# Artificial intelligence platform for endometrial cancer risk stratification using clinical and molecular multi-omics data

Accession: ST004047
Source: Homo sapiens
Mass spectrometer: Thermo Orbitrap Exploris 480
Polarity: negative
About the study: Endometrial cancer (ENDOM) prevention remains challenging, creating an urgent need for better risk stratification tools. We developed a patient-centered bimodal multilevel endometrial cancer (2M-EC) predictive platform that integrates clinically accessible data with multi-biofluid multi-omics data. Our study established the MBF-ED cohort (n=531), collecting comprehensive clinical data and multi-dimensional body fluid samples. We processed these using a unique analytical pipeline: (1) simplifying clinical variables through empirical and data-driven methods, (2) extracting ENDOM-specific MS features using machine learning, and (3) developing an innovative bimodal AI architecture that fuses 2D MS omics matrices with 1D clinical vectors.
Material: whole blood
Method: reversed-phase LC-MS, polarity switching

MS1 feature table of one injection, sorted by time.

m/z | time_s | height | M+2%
391.320 | 530 | 1.0e6 | -
850.595 | 530 | 7.2e5 | -
114.934 | 530 | 6.5e5 | -
784.585 | 531 | 4.2e6 | -
819.548 | 531 | 4.0e6 | -
413.306 | 531 | 1.8e6 | -
506.355 | 531 | 1.6e6 | -
546.364 | 531 | 1.4e6 | -
241.181 | 531 | 9.4e5 | -
475.342 | 531 | 9.1e5 | -
347.295 | 532 | 6.4e6 | -
359.220 | 532 | 5.7e6 | -
577.425 | 532 | 5.2e6 | -
224.563 | 532 | 4.6e6 | -
555.441 | 532 | 3.4e6 | -
534.388 | 532 | 3.1e6 | -
1060.793 | 532 | 2.6e6 | -
459.311 | 532 | 2.4e6 | -
225.059 | 532 | 2.0e6 | -
345.204 | 532 | 2.0e6 | -
798.564 | 532 | 1.7e6 | -
471.368 | 532 | 1.6e6 | -
435.348 | 532 | 1.3e6 | -
445.368 | 532 | 1.3e6 | -
301.289 | 532 | 1.2e6 | -
185.118 | 532 | 1.2e6 | -
794.531 | 532 | 9.5e5 | -
772.549 | 532 | 5.0e6 | -
171.103 | 532 | 4.8e6 | -
362.195 | 532 | 2.5e6 | -
455.373 | 532 | 2.4e6 | -
339.254 | 532 | 2.2e6 | -
555.272 | 532 | 1.9e6 | -
157.123 | 532 | 1.5e6 | -
454.362 | 532 | 1.5e6 | -
442.304 | 532 | 1.1e6 | -
526.382 | 532 | 1.0e6 | -
792.529 | 532 | 9.1e5 | -
231.059 | 532 | 8.8e5 | -
512.269 | 532 | 6.6e5 | -
544.268 | 533 | 5.0e6 | -
519.370 | 533 | 3.2e6 | -
560.282 | 533 | 3.2e6 | -
623.452 | 533 | 1.6e6 | -
183.012 | 533 | 1.5e6 | -
279.163 | 533 | 1.5e6 | -
275.168 | 533 | 9.7e5 | -
158.971 | 533 | 9.3e5 | -
389.308 | 533 | 9.2e5 | -
526.338 | 533 | 6.4e5 | -
379.285 | 534 | 4.8e6 | -
464.315 | 534 | 3.9e6 | -
347.259 | 534 | 1.8e6 | -
305.179 | 534 | 1.5e6 | -
427.306 | 534 | 1.3e6 | -
566.288 | 534 | 1.2e6 | -
635.380 | 534 | 4.9e6 | -
834.531 | 534 | 2.5e6 | -
565.446 | 534 | 1.4e6 | -
1012.721 | 534 | 1.3e6 | -
393.337 | 534 | 1.2e6 | -
423.348 | 534 | 1.1e6 | -
744.546 | 534 | 8.3e5 | -
283.254 | 534 | 7.3e5 | -
499.364 | 535 | 2.0e6 | -
397.311 | 535 | 1.4e6 | -
476.278 | 535 | 1.3e6 | -
532.373 | 535 | 8.6e5 | -
383.291 | 536 | 3.9e6 | -
315.234 | 536 | 2.7e6 | -
239.076 | 536 | 1.4e6 | -
241.181 | 536 | 1.2e6 | -
845.563 | 536 | 1.1e6 | -
488.345 | 536 | 9.1e5 | -
465.392 | 536 | 6.6e5 | -
295.228 | 536 | 6.2e6 | -
240.205 | 536 | 2.0e6 | -
161.914 | 536 | 1.5e6 | -
299.259 | 536 | 1.1e6 | -
425.363 | 536 | 8.2e5 | -
748.527 | 537 | 5.6e6 | -
443.337 | 537 | 4.8e6 | -
510.387 | 537 | 4.4e6 | -
1084.794 | 537 | 4.3e6 | -
409.236 | 537 | 3.5e6 | -
441.252 | 537 | 3.4e6 | -
81.809 | 537 | 2.6e6 | -
521.384 | 537 | 2.6e6 | -
645.304 | 537 | 2.5e6 | -
229.196 | 537 | 2.0e6 | -
820.553 | 537 | 2.0e6 | -
822.563 | 537 | 1.7e6 | -
412.210 | 537 | 1.4e6 | -
321.220 | 537 | 1.3e6 | -
249.186 | 537 | 1.3e6 | -
802.558 | 537 | 1.2e6 | -
488.315 | 537 | 1.2e6 | -
407.353 | 537 | 7.6e5 | -
159.979 | 537 | 7.2e5 | -
281.228 | 537 | 6.6e5 | -
411.312 | 538 | 4.4e6 | -
132.923 | 538 | 3.5e6 | -
255.212 | 538 | 1.5e6 | -
361.311 | 538 | 1.1e6 | -
94.981 | 538 | 8.6e5 | -
223.028 | 538 | 6.1e6 | -
355.285 | 538 | 2.7e6 | -
239.060 | 538 | 2.3e6 | -
323.259 | 539 | 6.3e6 | -
405.301 | 539 | 5.6e6 | -
749.531 | 539 | 3.1e6 | -
559.336 | 539 | 1.8e6 | -
437.267 | 539 | 1.3e6 | -
682.338 | 539 | 1.3e6 | -
224.069 | 539 | 9.6e5 | -
562.419 | 539 | 8.1e5 | -
531.272 | 540 | 3.4e6 | -
523.304 | 540 | 2.8e6 | -
560.330 | 540 | 1.9e6 | -
437.363 | 540 | 1.1e6 | -
1091.724 | 540 | 7.9e5 | -
341.999 | 540 | 7.3e5 | -
410.237 | 540 | 3.4e6 | -
373.311 | 540 | 1.8e6 | -
159.894 | 540 | 1.2e6 | -
236.105 | 540 | 8.1e5 | -
89.024 | 541 | 5.4e6 | -
301.217 | 541 | 5.3e6 | -
542.288 | 541 | 3.8e6 | -
83.397 | 541 | 2.3e6 | -
381.301 | 541 | 2.0e6 | -
409.308 | 541 | 1.5e6 | -
83.508 | 541 | 9.3e5 | -
556.430 | 541 | 8.0e5 | -
293.196 | 541 | 6.2e5 | -
558.333 | 542 | 5.6e6 | -
534.356 | 542 | 3.4e6 | -
608.393 | 542 | 3.2e6 | -
559.400 | 542 | 1.0e6 | -
423.311 | 542 | 4.5e6 | -
413.327 | 542 | 3.9e6 | -
495.369 | 542 | 2.5e6 | -
515.289 | 542 | 2.2e6 | -
495.405 | 542 | 1.1e6 | -
386.237 | 543 | 6.5e6 | -
583.256 | 543 | 5.5e6 | -
225.222 | 543 | 4.5e6 | -
469.389 | 543 | 4.1e6 | -
479.374 | 543 | 1.2e6 | -
75.809 | 544 | 3.6e6 | -
1060.792 | 544 | 2.5e6 | -
724.518 | 544 | 2.0e6 | -
571.436 | 544 | 1.7e6 | -
342.265 | 544 | 4.5e6 | -
507.442 | 544 | 3.3e6 | -
475.343 | 544 | 1.9e6 | -
1003.673 | 544 | 1.8e6 | -
407.220 | 544 | 1.6e6 | -
535.361 | 544 | 1.2e6 | -
577.410 | 544 | 9.5e5 | -
327.253 | 545 | 4.2e6 | -
1010.778 | 545 | 3.3e6 | -
321.220 | 546 | 6.1e6 | -
852.610 | 546 | 2.1e6 | -
204.940 | 546 | 1.0e6 | -
490.362 | 546 | 6.0e6 | -
819.549 | 546 | 2.9e6 | -
518.288 | 546 | 2.6e6 | -
506.325 | 546 | 2.6e6 | -
883.532 | 546 | 1.9e6 | -
381.301 | 546 | 1.7e6 | -
581.443 | 546 | 1.5e6 | -
425.327 | 547 | 6.0e6 | -
553.410 | 547 | 5.1e6 | -
375.327 | 547 | 2.6e6 | -
256.236 | 547 | 1.2e6 | -
477.358 | 548 | 2.9e6 | -
1036.793 | 548 | 4.3e6 | -
280.125 | 548 | 3.4e6 | -
315.254 | 549 | 6.9e6 | -
385.332 | 549 | 4.3e6 | -
485.282 | 549 | 3.5e6 | -
364.210 | 549 | 3.4e6 | -
339.254 | 549 | 3.3e6 | -
70.059 | 549 | 2.0e6 | -
581.455 | 550 | 5.8e6 | -
392.316 | 550 | 4.5e6 | -
338.270 | 550 | 3.2e6 | -
437.363 | 550 | 3.1e6 | -
369.301 | 550 | 2.5e6 | -
159.979 | 550 | 1.9e6 | -
1062.809 | 550 | 3.4e6 | -
341.270 | 550 | 3.3e6 | -
344.998 | 550 | 2.1e6 | -
1037.798 | 551 | 3.6e6 | -
98.939 | 552 | 3.5e6 | -
361.236 | 552 | 2.5e6 | -
557.442 | 552 | 2.2e6 | -
355.264 | 552 | 7.3e6 | -
305.216 | 552 | 7.1e6 | -
439.379 | 552 | 2.4e6 | -
415.225 | 552 | 1.8e6 | -
452.278 | 552 | 1.7e6 | -
523.400 | 552 | 1.4e6 | -
253.226 | 552 | 1.1e6 | -
157.123 | 553 | 4.5e6 | -
285.259 | 553 | 2.7e6 | -
531.369 | 553 | 2.6e6 | -
455.337 | 553 | 1.7e6 | -
768.553 | 553 | 1.4e6 | -
526.339 | 553 | 1.4e6 | -
403.322 | 553 | 1.2e6 | -
469.354 | 553 | 9.4e5 | -
469.390 | 554 | 5.0e6 | -
467.315 | 554 | 2.5e6 | -
482.356 | 554 | 1.8e6 | -
427.322 | 554 | 1.7e6 | -
445.292 | 554 | 1.5e6 | -
895.581 | 554 | 1.3e6 | -
403.264 | 554 | 1.3e6 | -
818.577 | 554 | 7.8e5 | -
513.416 | 554 | 6.0e6 | -
479.374 | 554 | 4.3e6 | -
277.217 | 554 | 3.3e6 | -
621.304 | 554 | 3.2e6 | -
508.325 | 554 | 2.3e6 | -
494.362 | 554 | 2.2e6 | -
449.327 | 554 | 1.9e6 | -
255.631 | 554 | 1.8e6 | -
846.568 | 554 | 1.6e6 | -
582.377 | 554 | 1.3e6 | -
513.358 | 554 | 1.3e6 | -
293.212 | 554 | 1.0e6 | -
484.328 | 554 | 9.8e5 | -
605.442 | 555 | 3.9e6 | -
121.029 | 555 | 2.9e6 | -
497.384 | 555 | 2.7e6 | -
543.405 | 555 | 2.7e6 | -
462.330 | 555 | 2.0e6 | -
820.552 | 555 | 1.9e6 | -
449.353 | 555 | 1.9e6 | -
647.320 | 555 | 1.8e6 | -
383.317 | 555 | 1.4e6 | -
571.372 | 555 | 1.3e6 | -
524.397 | 555 | 8.3e5 | -
585.416 | 555 | 7.6e5 | -
607.457 | 555 | 4.8e6 | -
425.327 | 555 | 4.6e6 | -
516.377 | 555 | 2.6e6 | -
483.251 | 555 | 2.0e6 | -
568.398 | 555 | 1.4e6 | -
623.452 | 555 | 1.2e6 | -
633.472 | 555 | 9.4e5 | -
245.067 | 555 | 8.6e5 | -
160.979 | 555 | 6.6e5 | -
611.488 | 556 | 7.4e6 | -
299.259 | 556 | 5.0e6 | -
550.411 | 556 | 3.3e6 | -
365.269 | 556 | 1.1e6 | -
557.320 | 556 | 6.7e5 | -
178.888 | 556 | 6.4e5 | -
600.411 | 557 | 5.3e6 | -
559.398 | 557 | 3.8e6 | -
602.427 | 557 | 3.5e6 | -
459.251 | 557 | 3.3e6 | -
561.415 | 557 | 3.2e6 | -
637.340 | 557 | 3.2e6 | -
268.204 | 557 | 2.1e6 | -
411.311 | 557 | 2.1e6 | -
842.589 | 557 | 1.8e6 | -
639.356 | 557 | 1.8e6 | -
490.330 | 557 | 1.5e6 | -
449.294 | 557 | 1.3e6 | -
341.999 | 557 | 9.1e5 | -
582.444 | 557 | 7.5e5 | -
552.336 | 558 | 2.6e6 | -
636.447 | 558 | 1.9e6 | -
625.468 | 558 | 1.6e6 | -
419.353 | 558 | 1.4e6 | -
545.257 | 558 | 1.2e6 | -
223.028 | 558 | 9.3e5 | -
598.377 | 558 | 7.2e5 | -
512.268 | 558 | 7.1e5 | -
313.238 | 558 | 6.0e5 | -
239.085 | 558 | 5.7e6 | -
325.274 | 558 | 3.5e6 | -
199.170 | 558 | 1.9e6 | -
112.985 | 558 | 1.7e6 | -
471.368 | 558 | 1.5e6 | -
353.270 | 558 | 1.4e6 | -
141.017 | 558 | 1.3e6 | -
691.387 | 558 | 9.7e5 | -
549.416 | 558 | 8.1e5 | -
673.377 | 558 | 7.3e5 | -
447.380 | 558 | 7.3e5 | -
295.184 | 558 | 6.5e5 | -
355.285 | 558 | 6.1e5 | -
409.332 | 559 | 6.5e6 | -
389.342 | 559 | 4.5e6 | -
399.348 | 559 | 3.1e6 | -
555.425 | 559 | 3.0e6 | -
160.893 | 559 | 2.8e6 | -
466.330 | 559 | 2.4e6 | -
608.460 | 559 | 2.0e6 | -
766.538 | 559 | 1.7e6 | -
613.444 | 559 | 1.4e6 | -
588.434 | 559 | 1.4e6 | -
559.303 | 559 | 9.0e5 | -
393.337 | 559 | 8.5e5 | -
815.602 | 559 | 7.8e5 | -
468.399 | 559 | 6.8e5 | -
89.024 | 559 | 5.8e6 | -
401.342 | 559 | 4.0e6 | -
530.369 | 559 | 2.4e6 | -
654.458 | 559 | 2.2e6 | -
233.183 | 559 | 1.5e6 | -
554.414 | 559 | 1.2e6 | -
423.384 | 559 | 9.1e5 | -
788.543 | 559 | 7.5e5 | -
206.942 | 559 | 6.7e5 | -
441.359 | 560 | 4.1e6 | -
491.289 | 560 | 9.8e5 | -
567.299 | 560 | 9.4e5 | -
311.259 | 560 | 8.9e5 | -
883.533 | 561 | 7.1e6 | -
819.548 | 561 | 4.2e6 | -
522.283 | 561 | 4.0e6 | -
587.431 | 561 | 3.0e6 | -
397.332 | 561 | 2.8e6 | -
417.210 | 561 | 2.4e6 | -
581.441 | 561 | 2.2e6 | -
438.330 | 561 | 2.1e6 | -
410.335 | 561 | 2.0e6 | -
497.363 | 561 | 1.9e6 | -
687.543 | 561 | 1.5e6 | -
806.497 | 561 | 1.4e6 | -
328.162 | 561 | 1.0e6 | -
499.400 | 561 | 9.3e5 | -
626.471 | 561 | 8.9e5 | -
761.581 | 561 | 8.1e5 | -
428.361 | 561 | 7.7e5 | -
439.379 | 561 | 5.5e6 | -
816.573 | 561 | 2.9e6 | -
548.440 | 561 | 2.8e6 | -
254.623 | 561 | 2.1e6 | -
465.299 | 561 | 8.1e5 | -
497.420 | 561 | 8.1e5 | -
505.390 | 561 | 6.8e5 | -
335.259 | 561 | 6.8e5 | -
238.579 | 562 | 3.3e6 | -
375.326 | 562 | 1.9e6 | -
750.542 | 562 | 1.6e6 | -
225.070 | 562 | 1.5e6 | -
280.622 | 562 | 1.3e6 | -
171.139 | 562 | 7.4e5 | -
631.458 | 562 | 6.8e5 | -
115.076 | 563 | 6.1e6 | -
602.426 | 563 | 4.0e6 | -
441.394 | 563 | 2.8e6 | -
315.254 | 563 | 2.4e6 | -
510.343 | 563 | 1.8e6 | -
427.358 | 563 | 1.7e6 | -
542.440 | 563 | 1.7e6 | -
225.059 | 563 | 1.3e6 | -
239.587 | 563 | 1.3e6 | -
843.594 | 563 | 1.0e6 | -
640.358 | 563 | 9.3e5 | -
585.472 | 563 | 8.5e5 | -
296.235 | 563 | 7.3e5 | -
369.337 | 563 | 4.1e6 | -
572.440 | 563 | 3.0e6 | -
623.320 | 563 | 2.3e6 | -
284.267 | 563 | 2.1e6 | -
764.554 | 563 | 1.3e6 | -
513.310 | 563 | 1.1e6 | -
693.401 | 563 | 7.4e5 | -
425.257 | 564 | 6.3e6 | -
407.353 | 564 | 6.2e6 | -
469.284 | 564 | 3.5e6 | -
248.582 | 564 | 1.5e6 | -
133.923 | 564 | 1.3e6 | -
484.372 | 564 | 1.3e6 | -
554.348 | 564 | 1.2e6 | -
582.401 | 564 | 1.1e6 | -
485.384 | 565 | 3.0e6 | -
494.288 | 565 | 1.9e6 | -
453.262 | 565 | 1.5e6 | -
319.231 | 565 | 2.9e6 | -
616.388 | 565 | 2.9e6 | -
146.966 | 565 | 2.2e6 | -
117.919 | 565 | 2.0e6 | -
141.003 | 565 | 1.2e6 | -
355.158 | 566 | 7.1e6 | -
167.002 | 566 | 4.4e6 | -
771.517 | 566 | 4.4e6 | -
537.488 | 566 | 3.8e6 | -
459.327 | 566 | 2.9e6 | -
161.894 | 566 | 2.0e6 | -
298.156 | 566 | 1.7e6 | -
885.540 | 566 | 1.5e6 | -
